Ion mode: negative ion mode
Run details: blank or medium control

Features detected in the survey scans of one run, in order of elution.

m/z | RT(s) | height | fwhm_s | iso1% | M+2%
161.0167 | 1440 | 3.3e5 | 51 | - | -
157.9323 | 1440 | 2.3e5 | 45 | - | -
88.0470 | 1440 | 2.0e5 | 43 | - | -
115.0749 | 1442 | 6.7e6 | 57 | - | -
109.0028 | 1442 | 5.0e6 | 41 | - | -
129.0905 | 1442 | 2.6e6 | 88 | 9 | -
83.0236 | 1442 | 1.3e6 | 14 | - | -
244.0365 | 1442 | 8.2e5 | 33 | - | -
138.9392 | 1442 | 4.6e5 | 94 | - | -
92.0239 | 1442 | 2.8e5 | 31 | - | -
142.0224 | 1442 | 2.1e5 | 158 | - | -
142.0031 | 1442 | 2.0e5 | 59 | - | -
109.9404 | 1444 | 9.1e5 | 31 | - | -
407.2634 | 1446 | 3.2e5 | 106 | - | -
87.0437 | 1448 | 3.5e6 | 92 | - | -
243.0234 | 1448 | 5.5e5 | 23 | 43 | -
161.6790 | 1448 | 5.4e5 | 10 | - | -
82.0283 | 1448 | 3.2e5 | 20 | - | -
125.0340 | 1448 | 2.9e5 | 19 | - | -
155.5086 | 1448 | 2.7e5 | 49 | - | -
164.0156 | 1448 | 2.6e5 | 14 | - | -
155.1061 | 1448 | 2.4e5 | 108 | - | -
106.0396 | 1450 | 2.2e6 | 8 | - | -
124.9932 | 1450 | 9.7e5 | 39 | - | -
193.5118 | 1450 | 7.4e5 | 15 | - | -
132.0552 | 1450 | 5.7e5 | 14 | - | -
107.0348 | 1450 | 4.3e5 | 28 | - | -
208.0148 | 1450 | 4.2e5 | 65 | - | -
141.9362 | 1450 | 3.6e5 | 61 | - | -
180.0065 | 1450 | 3.3e5 | 64 | - | -
131.0345 | 1450 | 2.7e5 | 24 | - | -
101.0593 | 1452 | 5.3e6 | 8 | - | -
73.0280 | 1452 | 1.3e6 | 96 | - | -
388.0321 | 1452 | 4.4e5 | 23 | - | -
164.6792 | 1452 | 3.5e5 | 39 | - | -
173.9934 | 1452 | 2.1e5 | 62 | - | -
124.9600 | 1452 | 1.9e5 | 109 | - | -
118.0032 | 1454 | 1.7e7 | 47 | - | -
185.1169 | 1454 | 3.4e5 | 22 | - | -
253.0106 | 1454 | 2.9e5 | 45 | - | -
248.0788 | 1454 | 2.4e5 | 180 | - | -
126.0011 | 1456 | 4.7e6 | 53 | - | -
138.0009 | 1456 | 7.5e5 | 66 | - | -
114.0081 | 1456 | 5.5e5 | 168 | - | -
102.0082 | 1456 | 4.5e5 | 80 | - | -
111.9359 | 1456 | 4.2e5 | 51 | - | -
136.9408 | 1456 | 3.3e5 | 78 | - | -
303.2318 | 1456 | 1.9e5 | 18 | - | -
149.9996 | 1457 | 8.3e5 | 153 | - | -
169.0856 | 1457 | 3.1e5 | 105 | - | -
174.0158 | 1459 | 2.3e5 | 45 | - | -
330.0268 | 1459 | 2.2e5 | 55 | - | -
109.0028 | 1462 | 5.5e6 | 20 | - | -
127.0749 | 1462 | 3.5e5 | 84 | - | -
199.1326 | 1462 | 2.2e5 | 20 | - | -
208.0384 | 1462 | 1.9e5 | 18 | - | -
106.0396 | 1464 | 2.2e6 | 8 | - | -
83.0236 | 1464 | 1.8e6 | 8 | - | -
125.0030 | 1464 | 8.3e5 | 20 | - | -
125.0049 | 1464 | 2.5e5 | 14 | - | -
393.0585 | 1464 | 1.8e5 | 33 | - | -
109.9405 | 1466 | 9.3e5 | 10 | - | -
124.9935 | 1466 | 8.8e5 | 41 | - | -
222.0407 | 1468 | 8.0e5 | 12 | - | -
93.0331 | 1469 | 2.0e5 | 43 | - | -
149.9985 | 1471 | 5.3e5 | 31 | - | -
409.0534 | 1473 | 7.2e5 | 29 | - | -
149.9869 | 1473 | 5.7e5 | 41 | - | -
92.0330 | 1473 | 2.2e5 | 43 | - | -
273.0885 | 1473 | 2.0e5 | 43 | - | -
118.0032 | 1475 | 1.7e7 | 39 | - | -
109.9404 | 1475 | 8.2e5 | 27 | - | -
164.0015 | 1475 | 3.0e5 | 134 | - | -
161.5086 | 1475 | 2.8e5 | 14 | - | -
106.0395 | 1477 | 3.0e6 | 8 | - | -
132.0188 | 1477 | 5.7e5 | 221 | - | -
221.0205 | 1477 | 2.9e5 | 41 | - | -
149.5086 | 1477 | 2.5e5 | 47 | - | -
172.9560 | 1477 | 1.9e5 | 96 | - | -
181.0260 | 1479 | 2.7e5 | 53 | - | -
265.1469 | 1479 | 2.0e5 | 80 | - | -
205.0069 | 1479 | 1.8e5 | 20 | - | -
125.0024 | 1481 | 7.4e5 | 41 | - | -
102.0082 | 1483 | 4.0e5 | 8 | - | -
293.0530 | 1483 | 1.9e5 | 139 | - | -
124.9977 | 1485 | 1.2e8 | 117 | 4 | -
174.5048 | 1487 | 3.5e5 | 24 | - | -
266.0422 | 1487 | 2.1e5 | 61 | - | -
124.9932 | 1489 | 9.5e5 | 43 | - | -
138.9393 | 1489 | 4.1e5 | 47 | - | -
248.0254 | 1489 | 3.3e5 | 47 | - | -
149.9869 | 1491 | 5.3e5 | 65 | - | -
208.0149 | 1491 | 4.5e5 | 71 | - | -
132.0552 | 1495 | 4.8e5 | 33 | - | -
204.0177 | 1495 | 2.5e5 | 74 | - | -
164.0031 | 1497 | 2.3e5 | 47 | - | -
159.1011 | 1497 | 1.9e5 | 64 | - | -
102.0083 | 1499 | 4.4e5 | 66 | - | -
139.0054 | 1499 | 2.5e5 | 60 | - | -
109.0029 | 1505 | 6.2e6 | 37 | - | -
106.0396 | 1505 | 2.1e6 | 8 | - | -
109.0392 | 1505 | 8.2e5 | 10 | - | -
107.0348 | 1505 | 4.7e5 | 19 | - | -
213.9880 | 1505 | 2.6e5 | 25 | - | -
148.0503 | 1505 | 2.3e5 | 20 | - | -
185.0284 | 1505 | 1.9e5 | 43 | - | -
274.0205 | 1505 | 1.8e5 | 76 | - | -
166.0528 | 1511 | 4.3e6 | 145 | - | -
206.0290 | 1511 | 3.2e5 | 119 | - | -
162.0062 | 1511 | 1.8e5 | 25 | - | -
118.0032 | 1513 | 1.7e7 | 12 | - | -
124.9935 | 1513 | 8.4e5 | 42 | - | -
138.9423 | 1513 | 2.8e5 | 92 | - | -
181.0262 | 1513 | 2.7e5 | 49 | - | -
164.0155 | 1514 | 2.5e5 | 47 | - | -
109.9404 | 1516 | 6.6e5 | 37 | - | -
136.0191 | 1516 | 2.1e5 | 15 | - | -
180.5221 | 1516 | 2.0e5 | 77 | - | -
142.0031 | 1524 | 2.0e5 | 50 | - | -
139.0497 | 1524 | 1.9e5 | 35 | - | -
137.0108 | 1526 | 3.0e5 | 9 | - | -
249.0155 | 1526 | 2.5e5 | 119 | - | -
641.5691 | 1526 | 1.9e5 | 74 | - | -
222.0407 | 1528 | 9.4e5 | 12 | - | -
194.0188 | 1528 | 2.9e5 | 84 | - | -
124.9891 | 1530 | 2.1e5 | 16 | - | -
126.0545 | 1530 | 1.9e5 | 153 | - | -
166.0528 | 1532 | 4.7e6 | 37 | - | -
124.9933 | 1534 | 8.2e5 | 29 | - | -
149.9867 | 1536 | 5.4e5 | 41 | - | -
173.9934 | 1536 | 1.9e5 | 80 | - | -
152.0701 | 1536 | 1.8e5 | 55 | - | -
118.0032 | 1538 | 1.7e7 | 37 | - | -
136.9977 | 1538 | 5.9e6 | 217 | - | -
205.0255 | 1538 | 2.3e6 | 162 | - | -
185.0805 | 1540 | 3.4e5 | 131 | - | -
131.0345 | 1540 | 3.3e5 | 28 | - | -
133.0504 | 1540 | 2.0e5 | 15 | - | -
106.0395 | 1541 | 5.3e6 | 10 | 5 | -
107.0348 | 1541 | 8.2e5 | 14 | - | -
132.0551 | 1541 | 7.2e5 | 10 | - | -
145.0504 | 1541 | 5.1e5 | 14 | - | -
134.0344 | 1541 | 4.8e5 | 14 | - | -
180.0065 | 1541 | 4.2e5 | 14 | - | -
120.0552 | 1541 | 3.8e5 | 26 | - | -
123.0548 | 1541 | 3.5e5 | 10 | - | -
148.0501 | 1541 | 3.3e5 | 12 | - | -
83.0236 | 1543 | 4.3e6 | 8 | - | -
109.0392 | 1543 | 1.4e6 | 12 | - | -
82.0283 | 1543 | 7.0e5 | 10 | - | -
92.0239 | 1543 | 4.5e5 | 12 | - | -
99.0185 | 1543 | 4.5e5 | 8 | - | -
125.0344 | 1543 | 4.3e5 | 20 | - | -
96.0076 | 1543 | 3.8e5 | 18 | - | -
118.0395 | 1543 | 2.7e5 | 33 | - | -
163.0607 | 1543 | 2.6e5 | 26 | - | -
124.0502 | 1543 | 2.5e5 | 15 | - | -
90.0082 | 1543 | 2.5e5 | 21 | - | -
173.0810 | 1543 | 1.9e5 | 28 | - | -
125.0026 | 1547 | 8.2e5 | 20 | - | -
164.0157 | 1547 | 2.7e5 | 14 | - | -
136.0191 | 1547 | 2.6e5 | 33 | - | -
225.0234 | 1549 | 1.9e5 | 112 | - | -
124.9934 | 1553 | 8.2e5 | 18 | - | -
166.0528 | 1557 | 4.6e6 | 14 | - | -
181.0261 | 1557 | 2.3e5 | 69 | - | -
118.0032 | 1559 | 1.7e7 | 110 | - | -
106.0396 | 1559 | 3.4e6 | 8 | - | -
132.0552 | 1559 | 1.0e6 | 8 | - | -
107.0349 | 1559 | 9.4e5 | 10 | - | -
151.0246 | 1559 | 3.4e5 | 127 | - | -
116.0240 | 1559 | 1.9e5 | 14 | - | -
280.9972 | 1559 | 1.9e5 | 75 | - | -
149.9867 | 1561 | 5.6e5 | 74 | - | -
136.0079 | 1561 | 2.5e5 | 14 | - | -
243.0242 | 1563 | 2.0e5 | 112 | - | -
125.0031 | 1565 | 7.8e5 | 26 | - | -
125.0056 | 1565 | 2.4e5 | 63 | - | -
163.9998 | 1571 | 1.9e5 | 12 | - | -
109.0028 | 1573 | 5.7e6 | 93 | - | -
111.0185 | 1573 | 1.4e6 | 203 | - | -
179.0196 | 1575 | 1.7e7 | 16 | - | -
181.0271 | 1575 | 2.6e5 | 32 | - | -
164.0031 | 1577 | 2.5e5 | 64 | - | -
164.0157 | 1577 | 2.3e5 | 43 | - | -
106.0396 | 1579 | 3.3e6 | 8 | - | -
132.0552 | 1579 | 7.8e5 | 12 | - | -
107.0348 | 1579 | 7.3e5 | 18 | - | -
149.9878 | 1581 | 5.0e5 | 44 | - | -
242.5312 | 1583 | 4.8e5 | 61 | - | -
124.9931 | 1587 | 8.7e5 | 33 | - | -
136.0081 | 1587 | 2.4e5 | 62 | - | -
170.1172 | 1589 | 1.9e5 | 24 | - | -
220.0362 | 1591 | 1.9e5 | 88 | - | -
222.0408 | 1593 | 1.0e6 | 8 | - | -
166.0528 | 1595 | 4.6e6 | 47 | - | -
181.5117 | 1595 | 2.0e5 | 63 | - | -
208.0168 | 1597 | 2.9e5 | 88 | - | -
249.9995 | 1597 | 1.9e5 | 30 | - | -
164.0160 | 1599 | 2.2e5 | 21 | - | -
179.0090 | 1599 | 1.9e5 | 249 | - | -
212.0095 | 1601 | 2.1e5 | 14 | - | -
107.0236 | 1605 | 2.7e5 | 21 | - | -
297.2422 | 1605 | 2.1e5 | 41 | - | -
136.0192 | 1605 | 2.0e5 | 13 | - | -
125.0026 | 1606 | 6.0e5 | 58 | - | -
194.0188 | 1608 | 3.1e5 | 45 | - | -
142.0143 | 1610 | 2.1e5 | 39 | - | -
124.9933 | 1614 | 7.2e5 | 45 | - | -
166.0528 | 1618 | 5.1e6 | 47 | - | -
125.0064 | 1620 | 1.9e5 | 37 | - | -
134.0345 | 1628 | 3.6e5 | 16 | - | -
125.0343 | 1628 | 2.6e5 | 47 | - | -
111.0185 | 1630 | 1.3e6 | 26 | - | -
106.0396 | 1632 | 2.2e6 | 14 | - | -
107.0349 | 1632 | 7.3e5 | 14 | - | -
124.9934 | 1632 | 7.0e5 | 49 | - | -
132.0551 | 1632 | 6.6e5 | 12 | - | -
120.0552 | 1632 | 3.2e5 | 8 | - | -
148.0500 | 1632 | 2.8e5 | 16 | - | -
118.0396 | 1632 | 2.8e5 | 12 | - | -
131.0340 | 1632 | 2.3e5 | 24 | - | -
130.0397 | 1632 | 2.3e5 | 6 | - | -
149.9869 | 1634 | 5.0e5 | 76 | - | -
175.5117 | 1634 | 1.8e5 | 29 | - | -
124.9938 | 1638 | 8.0e5 | 16 | - | -
194.0188 | 1638 | 3.1e5 | 22 | - | -
136.0190 | 1644 | 2.3e5 | 22 | - | -
222.0407 | 1646 | 1.6e6 | 10 | - | -
187.5119 | 1656 | 1.9e5 | 12 | - | -
125.0064 | 1661 | 2.2e5 | 16 | - | -
